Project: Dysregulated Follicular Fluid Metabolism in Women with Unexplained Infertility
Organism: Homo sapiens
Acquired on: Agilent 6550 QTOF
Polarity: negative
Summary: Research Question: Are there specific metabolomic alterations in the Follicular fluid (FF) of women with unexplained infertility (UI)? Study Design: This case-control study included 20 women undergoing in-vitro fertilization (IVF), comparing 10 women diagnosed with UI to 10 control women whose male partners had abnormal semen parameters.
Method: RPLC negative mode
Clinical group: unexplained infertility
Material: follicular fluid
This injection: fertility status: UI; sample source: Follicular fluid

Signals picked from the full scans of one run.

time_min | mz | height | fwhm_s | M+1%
3.80 | 212.8943 | 4.4e2 | 13 | -
3.80 | 244.9836 | 4.0e2 | 8 | -
3.81 | 165.8369 | 6.9e2 | 34 | -
3.81 | 158.8934 | 5.9e2 | 13 | -
3.81 | 260.7845 | 4.2e2 | 13 | -
3.81 | 224.9965 | 3.9e2 | 13 | -
3.83 | 254.9859 | 7.2e2 | 31 | -
3.83 | 230.9030 | 5.1e2 | 9 | -
3.85 | 284.9950 | 5.0e2 | 8 | -
3.85 | 332.9187 | 5.0e2 | 13 | -
3.85 | 306.9944 | 4.8e2 | 16 | -
3.85 | 204.8234 | 4.2e2 | 11 | -
3.85 | 300.9900 | 3.8e2 | 7 | -
3.88 | 217.8490 | 6.6e2 | 26 | -
3.88 | 292.9825 | 5.5e2 | 8 | -
3.88 | 240.9889 | 4.2e2 | 16 | -
3.90 | 330.9879 | 3.9e2 | 10 | -
3.92 | 407.9003 | 5.9e2 | 168 | -
3.92 | 326.9899 | 5.1e2 | 13 | -
3.92 | 318.9894 | 5.0e2 | 8 | -
3.92 | 334.9932 | 4.5e2 | 6 | -
3.92 | 268.9117 | 4.4e2 | 16 | -
3.92 | 291.0015 | 4.1e2 | 9 | -
3.92 | 252.9442 | 4.0e2 | 15 | -
3.92 | 266.7990 | 3.9e2 | 12 | -
3.92 | 178.9894 | 3.7e2 | 7 | -
3.93 | 204.9887 | 8.1e2 | 11 | -
3.93 | 158.9191 | 7.6e2 | 34 | -
3.93 | 178.9927 | 4.2e2 | 24 | -
3.95 | 304.9831 | 5.5e2 | 29 | -
3.95 | 258.8186 | 5.0e2 | 13 | -
3.95 | 342.9863 | 3.4e2 | 11 | -
3.95 | 142.9929 | 3.2e2 | 9 | -
3.97 | 408.8957 | 5.1e2 | 11 | -
3.97 | 341.0027 | 4.5e2 | 13 | -
3.97 | 310.9135 | 3.7e2 | 12 | -
3.98 | 112.9041 | 5.1e2 | 39 | -
3.98 | 368.9983 | 4.4e2 | 11 | -
3.98 | 344.9988 | 3.9e2 | 14 | -
3.98 | 206.9875 | 3.3e2 | 9 | -
3.98 | 417.0046 | 3.0e2 | 8 | -
4.00 | 313.0093 | 3.3e2 | 8 | -
4.02 | 332.9174 | 5.4e2 | 10 | -
4.02 | 306.9977 | 4.3e2 | 7 | -
4.02 | 270.9825 | 4.0e2 | 9 | -
4.02 | 374.9948 | 2.9e2 | 12 | -
4.03 | 406.9002 | 2.2e3 | 254 | -
4.03 | 168.9492 | 5.9e2 | 40 | -
4.03 | 222.8444 | 5.0e2 | 27 | -
4.03 | 250.9961 | 4.1e2 | 11 | -
4.03 | 244.9902 | 3.7e2 | 8 | -
4.07 | 172.9250 | 1.2e3 | 196 | -
4.07 | 234.9304 | 9.4e2 | 76 | -
4.07 | 210.9302 | 8.4e2 | 61 | -
4.07 | 135.8935 | 7.0e2 | 36 | -
4.07 | 356.9960 | 6.6e2 | 8 | -
4.07 | 248.9955 | 5.5e2 | 25 | -
4.07 | 318.9997 | 4.7e2 | 10 | -
4.07 | 338.9980 | 4.1e2 | 12 | -
4.09 | 228.9912 | 6.7e2 | 19 | -
4.09 | 336.9901 | 5.4e2 | 8 | -
4.09 | 178.8568 | 3.5e2 | 17 | -
4.09 | 194.9881 | 3.5e2 | 11 | -
4.09 | 260.7874 | 3.0e2 | 9 | -
4.10 | 256.8203 | 6.1e2 | 29 | -
4.10 | 198.9985 | 5.0e2 | 12 | -
4.10 | 164.9250 | 4.8e2 | 20 | -
4.10 | 246.9944 | 4.5e2 | 9 | -
4.10 | 226.9925 | 4.1e2 | 11 | -
4.10 | 200.9184 | 3.5e2 | 10 | -
4.12 | 208.9856 | 5.0e2 | 25 | -
4.12 | 263.8496 | 2.9e2 | 11 | -
4.14 | 224.9988 | 4.7e2 | 15 | -
4.14 | 261.8128 | 3.8e2 | 15 | -
4.17 | 281.0010 | 7.7e2 | 11 | -
4.17 | 252.9432 | 5.6e2 | 10 | -
4.17 | 256.9861 | 5.5e2 | 21 | -
4.17 | 163.0015 | 5.0e2 | 10 | -
4.17 | 257.9214 | 4.8e2 | 15 | -
4.17 | 213.0180 | 4.4e2 | 9 | -
4.17 | 133.8865 | 4.0e2 | 33 | -
4.19 | 217.8494 | 7.4e2 | 9 | -
4.19 | 230.9029 | 4.0e2 | 41 | -
4.19 | 313.0015 | 3.6e2 | 8 | -
4.21 | 314.9858 | 6.8e2 | 34 | -
4.21 | 268.9884 | 6.3e2 | 13 | -
4.21 | 354.9988 | 5.5e2 | 9 | -
4.21 | 294.9838 | 4.8e2 | 14 | -
4.21 | 290.9867 | 4.4e2 | 11 | -
4.21 | 366.9971 | 3.7e2 | 15 | -
4.21 | 272.9064 | 3.4e2 | 10 | -
4.21 | 220.9279 | 3.3e2 | 9 | -
4.22 | 262.9942 | 6.3e2 | 20 | -
4.22 | 334.9927 | 6.2e2 | 8 | -
4.22 | 258.9970 | 5.3e2 | 7 | -
4.22 | 207.0047 | 5.0e2 | 12 | -
4.22 | 181.8378 | 4.2e2 | 16 | -
4.22 | 128.0344 | 3.2e2 | 8 | -
4.26 | 138.9198 | 7.7e2 | 79 | -
4.26 | 344.9937 | 7.0e2 | 22 | -
4.26 | 317.0051 | 6.5e2 | 7 | -
4.26 | 302.9869 | 6.2e2 | 23 | -
4.26 | 182.9891 | 5.4e2 | 10 | -
4.26 | 272.9947 | 5.1e2 | 33 | -
4.26 | 408.9907 | 4.4e2 | 26 | -
4.26 | 268.8005 | 3.5e2 | 8 | -
4.28 | 408.8990 | 6.8e2 | 93 | -
4.28 | 336.9911 | 6.3e2 | 4 | -
4.28 | 274.9933 | 5.6e2 | 6 | -
4.28 | 186.9987 | 5.0e2 | 20 | -
4.28 | 372.9321 | 4.6e2 | 20 | -
4.29 | 298.9919 | 6.0e2 | 11 | -
4.29 | 322.9974 | 5.4e2 | 11 | -
4.29 | 398.9998 | 4.3e2 | 17 | -
4.29 | 276.9324 | 3.9e2 | 12 | -
4.29 | 235.0000 | 2.5e2 | 12 | -
4.31 | 130.9212 | 6.4e2 | 10 | -
4.31 | 180.8569 | 5.9e2 | 44 | -
4.31 | 373.0077 | 5.7e2 | 26 | -
4.31 | 152.9966 | 5.4e2 | 25 | -
4.31 | 354.9909 | 5.1e2 | 10 | -
4.31 | 378.9880 | 5.0e2 | 12 | -
4.31 | 328.9972 | 4.8e2 | 10 | -
4.31 | 394.9931 | 4.7e2 | 13 | -
4.31 | 416.9897 | 3.4e2 | 14 | -
4.31 | 313.8781 | 3.4e2 | 34 | -
4.31 | 204.8231 | 3.2e2 | 17 | -
4.33 | 170.9865 | 8.7e2 | 27 | -
4.33 | 244.9819 | 6.5e2 | 8 | -
4.33 | 332.9180 | 5.2e2 | 11 | -
4.33 | 392.9968 | 5.0e2 | 23 | -
4.33 | 368.9980 | 4.9e2 | 13 | -
4.33 | 296.9494 | 4.6e2 | 9 | -
4.33 | 382.9909 | 4.6e2 | 6 | -
4.33 | 416.9981 | 3.9e2 | 14 | -
4.33 | 440.9916 | 3.8e2 | 9 | -
4.34 | 158.8941 | 8.3e2 | 24 | -
4.34 | 312.9104 | 6.2e2 | 11 | -
4.34 | 283.0002 | 5.5e2 | 11 | -
4.34 | 196.9860 | 5.3e2 | 10 | -
4.34 | 162.9978 | 4.7e2 | 10 | -
4.34 | 238.9934 | 4.5e2 | 23 | -
4.34 | 348.9901 | 4.0e2 | 8 | -
4.36 | 280.9878 | 8.7e2 | 7 | -
4.36 | 222.8451 | 6.4e2 | 7 | -
4.36 | 352.9894 | 6.0e2 | 9 | -
4.36 | 346.9882 | 5.9e2 | 16 | -
4.36 | 342.9981 | 4.7e2 | 6 | -
4.36 | 212.9697 | 3.8e2 | 19 | -
4.36 | 175.0009 | 2.9e2 | 10 | -
4.36 | 439.0067 | 2.7e2 | 7 | -
4.38 | 318.9945 | 8.4e2 | 10 | -
4.38 | 390.9990 | 6.8e2 | 41 | -
4.38 | 240.9913 | 6.3e2 | 12 | -
4.38 | 187.1333 | 5.3e2 | 20 | -
4.38 | 132.9912 | 4.8e2 | 18 | -
4.38 | 264.7800 | 4.6e2 | 30 | -
4.38 | 451.0000 | 3.5e2 | 10 | -
4.38 | 215.0302 | 3.0e2 | 11 | -
4.39 | 118.0280 | 7.2e2 | 15 | -
4.39 | 258.8224 | 6.5e2 | 13 | -
4.39 | 320.9923 | 5.6e2 | 8 | -
4.39 | 271.0196 | 4.8e2 | 8 | -
4.39 | 164.9954 | 3.9e2 | 10 | -
4.39 | 127.8695 | 3.4e2 | 27 | -
4.41 | 154.9467 | 7.2e2 | 31 | -
4.41 | 217.8485 | 6.2e2 | 91 | -
4.41 | 308.9975 | 5.9e2 | 11 | -
4.41 | 410.9974 | 5.1e2 | 13 | -
4.45 | 170.9880 | 7.6e2 | 24 | -
4.45 | 350.9920 | 7.4e2 | 17 | -
4.45 | 356.9953 | 7.2e2 | 19 | -
4.45 | 268.9961 | 6.8e2 | 9 | -
4.45 | 339.0053 | 5.6e2 | 15 | -
4.45 | 310.9883 | 5.1e2 | 8 | -
4.45 | 402.9923 | 5.1e2 | 18 | -
4.45 | 168.9907 | 4.9e2 | 21 | -
4.45 | 133.8835 | 3.6e2 | 6 | -
4.45 | 452.9967 | 3.0e2 | 22 | -
4.46 | 304.9832 | 1.1e3 | 18 | -
4.46 | 230.9848 | 7.9e2 | 39 | -
4.46 | 336.9851 | 7.8e2 | 10 | -
4.46 | 374.9936 | 5.7e2 | 23 | -
4.46 | 240.9868 | 5.5e2 | 8 | -
4.46 | 398.9950 | 5.4e2 | 8 | -
4.46 | 166.9921 | 4.2e2 | 19 | -
4.46 | 259.9193 | 3.8e2 | 26 | -
4.48 | 284.9921 | 7.4e2 | 20 | -
4.48 | 296.9941 | 7.3e2 | 36 | -
4.48 | 324.9858 | 6.3e2 | 15 | -
4.48 | 226.9940 | 6.2e2 | 16 | -
4.48 | 264.9845 | 6.0e2 | 12 | -
4.48 | 232.9855 | 5.8e2 | 36 | -
4.48 | 331.9185 | 5.3e2 | 118 | -
4.48 | 189.8696 | 4.4e2 | 8 | -
4.48 | 381.0179 | 4.3e2 | 14 | -
4.48 | 418.9902 | 4.3e2 | 9 | -
4.48 | 126.9029 | 4.0e2 | 21 | -
4.48 | 212.8901 | 2.9e2 | 11 | -
4.50 | 248.9939 | 7.9e2 | 33 | -
4.50 | 253.8248 | 6.2e2 | 69 | -
4.50 | 294.9891 | 6.2e2 | 15 | -
4.50 | 254.9384 | 6.0e2 | 35 | -
4.50 | 433.0137 | 4.0e2 | 9 | -
4.50 | 372.9349 | 3.2e2 | 7 | -
4.50 | 206.9839 | 3.0e2 | 19 | -
4.51 | 228.9885 | 9.0e2 | 32 | -
4.51 | 366.9962 | 6.0e2 | 16 | -
4.51 | 312.9924 | 5.2e2 | 28 | -
4.51 | 291.0046 | 4.5e2 | 8 | -
4.55 | 256.7673 | 7.2e2 | 25 | -
4.55 | 308.9933 | 6.9e2 | 38 | -
4.55 | 342.9840 | 6.9e2 | 18 | -
4.55 | 182.9877 | 6.1e2 | 7 | -
4.55 | 370.9992 | 5.5e2 | 8 | -
4.55 | 176.9966 | 5.5e2 | 28 | -
4.55 | 230.8625 | 4.9e2 | 11 | -
4.55 | 311.8814 | 4.7e2 | 30 | -
4.55 | 194.8905 | 4.5e2 | 21 | -
4.55 | 268.7982 | 4.0e2 | 18 | -
4.55 | 218.9308 | 3.8e2 | 22 | -
4.55 | 178.8333 | 3.5e2 | 34 | -
4.57 | 138.9196 | 5.6e2 | 12 | -
4.57 | 244.9867 | 5.4e2 | 12 | -
4.57 | 234.9973 | 5.0e2 | 9 | -
4.57 | 181.8362 | 3.4e2 | 10 | -
4.58 | 208.9035 | 8.8e2 | 10 | -
4.58 | 282.9805 | 8.5e2 | 32 | -
4.58 | 299.0137 | 8.3e2 | 21 | -
4.58 | 158.8911 | 6.9e2 | 21 | -
4.58 | 193.0860 | 6.2e2 | 32 | -
4.58 | 427.0026 | 5.9e2 | 12 | -
4.58 | 289.0027 | 5.8e2 | 10 | -
4.58 | 241.0093 | 5.2e2 | 19 | -
4.58 | 385.0058 | 5.1e2 | 10 | -
4.58 | 361.0085 | 5.1e2 | 11 | -
4.58 | 430.9962 | 4.3e2 | 11 | -
4.58 | 200.9206 | 3.4e2 | 21 | -
4.58 | 258.7658 | 3.3e2 | 8 | -
4.60 | 408.9920 | 8.7e2 | 14 | -
4.60 | 358.9951 | 8.0e2 | 34 | -
4.60 | 423.0048 | 6.9e2 | 21 | -
4.60 | 256.8216 | 6.5e2 | 58 | -
4.60 | 212.9974 | 5.2e2 | 26 | -
4.60 | 489.0063 | 3.5e2 | 16 | -
4.60 | 261.8079 | 3.3e2 | 7 | -
4.64 | 278.9879 | 8.1e2 | 33 | -
4.64 | 231.0054 | 6.3e2 | 14 | -
4.64 | 326.9896 | 6.2e2 | 9 | -
4.64 | 188.9964 | 4.4e2 | 13 | -
4.64 | 208.9848 | 3.6e2 | 8 | -
4.64 | 121.0281 | 3.4e2 | 5 | -
4.65 | 205.8356 | 8.6e2 | 18 | -
4.65 | 141.8685 | 8.2e2 | 33 | -
4.65 | 218.9877 | 8.0e2 | 34 | -
4.65 | 202.9931 | 7.9e2 | 22 | -
4.65 | 143.8648 | 6.9e2 | 62 | -
4.65 | 348.9925 | 6.7e2 | 8 | -
4.65 | 246.9975 | 6.6e2 | 25 | -
4.65 | 300.9944 | 6.5e2 | 8 | -
4.65 | 175.8386 | 6.2e2 | 114 | -
4.65 | 328.9973 | 6.0e2 | 12 | -
4.65 | 370.9889 | 5.6e2 | 10 | -
4.65 | 383.0054 | 5.6e2 | 8 | -
4.65 | 110.8977 | 4.9e2 | 7 | -
4.65 | 200.9515 | 4.5e2 | 28 | -
4.65 | 469.0282 | 3.1e2 | 8 | -
4.67 | 258.9195 | 1.7e3 | 109 | -
4.67 | 346.8894 | 1.3e3 | 295 | -
4.67 | 368.9942 | 7.9e2 | 22 | -
4.67 | 312.9047 | 5.9e2 | 10 | -
4.67 | 262.9906 | 5.9e2 | 12 | -
4.67 | 396.9961 | 5.7e2 | 15 | -
4.67 | 376.9974 | 5.7e2 | 14 | -
4.67 | 289.0089 | 4.4e2 | 9 | -
4.67 | 181.8380 | 3.7e2 | 15 | -
4.69 | 346.9902 | 6.6e2 | 13 | -
4.69 | 222.8474 | 6.6e2 | 7 | -
4.69 | 270.9800 | 6.3e2 | 30 | -
4.69 | 207.0070 | 4.1e2 | 14 | -
4.69 | 495.0036 | 3.4e2 | 10 | -
4.69 | 254.7685 | 2.8e2 | 11 | -
4.70 | 286.9949 | 8.2e2 | 6 | -
4.70 | 340.9991 | 8.0e2 | 5 | -
4.70 | 397.1755 | 7.9e2 | 19 | -
4.70 | 352.9961 | 7.3e2 | 26 | -
4.70 | 206.9875 | 7.3e2 | 32 | -
4.70 | 342.9806 | 7.2e2 | 9 | -
4.70 | 463.0136 | 6.5e2 | 20 | -
4.70 | 257.9230 | 5.7e2 | 55 | -
4.70 | 263.8507 | 5.7e2 | 51 | -
4.70 | 440.9991 | 5.3e2 | 6 | -
4.70 | 372.9328 | 5.1e2 | 12 | -
4.70 | 466.9937 | 5.1e2 | 7 | -
4.70 | 164.9938 | 4.7e2 | 7 | -
4.70 | 112.9056 | 4.3e2 | 15 | -
4.70 | 399.1774 | 4.1e2 | 10 | -
4.70 | 128.0331 | 4.1e2 | 12 | -
4.70 | 426.9749 | 3.8e2 | 9 | -
4.70 | 541.2645 | 3.8e2 | 10 | -
4.70 | 158.9872 | 3.5e2 | 5 | -
4.70 | 477.0179 | 3.1e2 | 7 | -
4.72 | 207.8348 | 9.7e2 | 95 | -
4.72 | 272.9954 | 7.4e2 | 11 | -
4.72 | 251.0909 | 6.8e2 | 50 | -
4.72 | 224.9942 | 6.7e2 | 29 | -
4.72 | 194.9876 | 6.0e2 | 34 | -
4.72 | 443.0058 | 5.4e2 | 11 | -
4.72 | 210.9284 | 5.2e2 | 18 | -
4.72 | 377.0840 | 4.0e2 | 19 | -
4.74 | 232.9223 | 1.1e3 | 36 | -
4.74 | 362.9946 | 7.4e2 | 12 | -
4.74 | 254.9396 | 6.0e2 | 24 | -
4.75 | 314.8779 | 1.0e3 | 79 | -
4.75 | 170.9838 | 8.2e2 | 9 | -
4.75 | 417.0056 | 7.0e2 | 12 | -
4.75 | 334.9940 | 6.2e2 | 19 | -
4.75 | 210.9314 | 6.0e2 | 50 | -
4.75 | 193.0845 | 5.2e2 | 10 | -
4.75 | 166.9897 | 5.1e2 | 20 | -
4.75 | 209.8317 | 5.0e2 | 18 | -
4.75 | 221.1165 | 4.1e2 | 25 | -
4.75 | 261.8130 | 3.7e2 | 5 | -
4.75 | 194.9284 | 3.5e2 | 28 | -
4.75 | 433.0442 | 3.4e2 | 8 | -
4.77 | 179.8405 | 1.0e3 | 82 | -
4.77 | 172.9264 | 9.3e2 | 13 | -
4.77 | 316.9902 | 8.3e2 | 13 | -
4.77 | 268.9849 | 7.4e2 | 9 | -
4.77 | 186.9981 | 7.1e2 | 24 | -
4.77 | 207.1017 | 6.6e2 | 33 | -
4.77 | 232.9836 | 6.2e2 | 25 | -
4.77 | 255.1134 | 5.9e2 | 15 | -
4.77 | 471.0028 | 4.7e2 | 10 | -
4.77 | 453.0037 | 4.6e2 | 8 | -
4.77 | 180.8566 | 4.5e2 | 15 | -
4.81 | 306.9960 | 8.3e2 | 28 | -
4.81 | 418.9946 | 5.7e2 | 13 | -
4.81 | 230.9030 | 4.6e2 | 11 | -
4.81 | 276.9318 | 4.5e2 | 27 | -
4.81 | 410.9921 | 4.4e2 | 11 | -
4.84 | 184.8756 | 1.5e3 | 106 | -
4.84 | 288.9914 | 6.8e2 | 24 | -
4.84 | 345.0030 | 6.8e2 | 9 | -
4.84 | 399.1895 | 5.2e2 | 11 | -
4.84 | 212.8944 | 3.7e2 | 14 | -
4.86 | 230.9877 | 1.1e3 | 19 | -
4.86 | 220.8455 | 9.5e2 | 134 | -
4.86 | 300.9980 | 8.6e2 | 9 | -
4.86 | 394.9909 | 7.2e2 | 27 | -
4.86 | 312.9095 | 6.3e2 | 36 | -
4.86 | 222.9990 | 6.2e2 | 11 | -
4.86 | 434.9967 | 6.1e2 | 28 | -
4.86 | 212.9698 | 5.8e2 | 25 | -
4.86 | 428.9946 | 5.7e2 | 27 | -
4.86 | 425.0029 | 5.6e2 | 17 | -
4.86 | 468.9921 | 4.6e2 | 28 | -
4.86 | 272.9048 | 4.1e2 | 18 | -
4.86 | 310.8812 | 3.9e2 | 20 | -
4.88 | 350.9971 | 9.6e2 | 15 | -
4.88 | 230.9844 | 9.6e2 | 27 | -
4.88 | 240.9892 | 9.2e2 | 50 | -
4.88 | 205.8383 | 8.4e2 | 71 | -
4.88 | 290.9908 | 8.3e2 | 17 | -
4.88 | 132.9176 | 8.0e2 | 9 | -
4.88 | 130.9910 | 6.9e2 | 61 | -
4.88 | 413.0016 | 6.6e2 | 10 | -
4.88 | 246.9920 | 5.9e2 | 9 | -
4.88 | 440.9931 | 5.6e2 | 10 | -
4.88 | 447.0005 | 5.3e2 | 9 | -
4.88 | 302.9274 | 4.2e2 | 9 | -
4.89 | 326.9906 | 8.9e2 | 10 | -
4.89 | 322.9920 | 8.5e2 | 11 | -
4.89 | 302.9882 | 7.7e2 | 6 | -
4.89 | 130.9240 | 7.5e2 | 42 | -
4.89 | 141.8664 | 6.4e2 | 14 | -
4.89 | 387.0017 | 6.2e2 | 12 | -
4.89 | 164.9271 | 6.0e2 | 12 | -
4.91 | 157.8615 | 1.0e3 | 94 | -
4.91 | 157.9066 | 9.3e2 | 64 | -
4.91 | 236.9918 | 7.8e2 | 21 | -
4.91 | 431.0168 | 5.8e2 | 6 | -
4.91 | 168.9496 | 4.7e2 | 8 | -
4.91 | 171.8349 | 3.2e2 | 11 | -
4.93 | 328.9925 | 6.8e2 | 21 | -
4.93 | 210.9992 | 6.3e2 | 30 | -
4.93 | 260.7832 | 4.7e2 | 21 | -
4.93 | 189.8672 | 4.7e2 | 35 | -
4.93 | 264.7802 | 4.5e2 | 7 | -
4.93 | 181.8374 | 4.3e2 | 13 | -
4.94 | 185.8734 | 2.5e3 | 127 | -
4.94 | 282.9818 | 1.0e3 | 7 | -
4.94 | 177.8431 | 9.8e2 | 82 | -
4.94 | 374.9979 | 6.8e2 | 7 | -
4.94 | 175.8343 | 6.2e2 | 10 | -
4.94 | 238.9910 | 5.2e2 | 19 | -
4.94 | 285.1254 | 3.8e2 | 12 | -
4.94 | 185.0010 | 3.7e2 | 10 | -
4.96 | 293.1739 | 1.7e3 | 21 | -
4.96 | 312.9975 | 8.2e2 | 7 | -
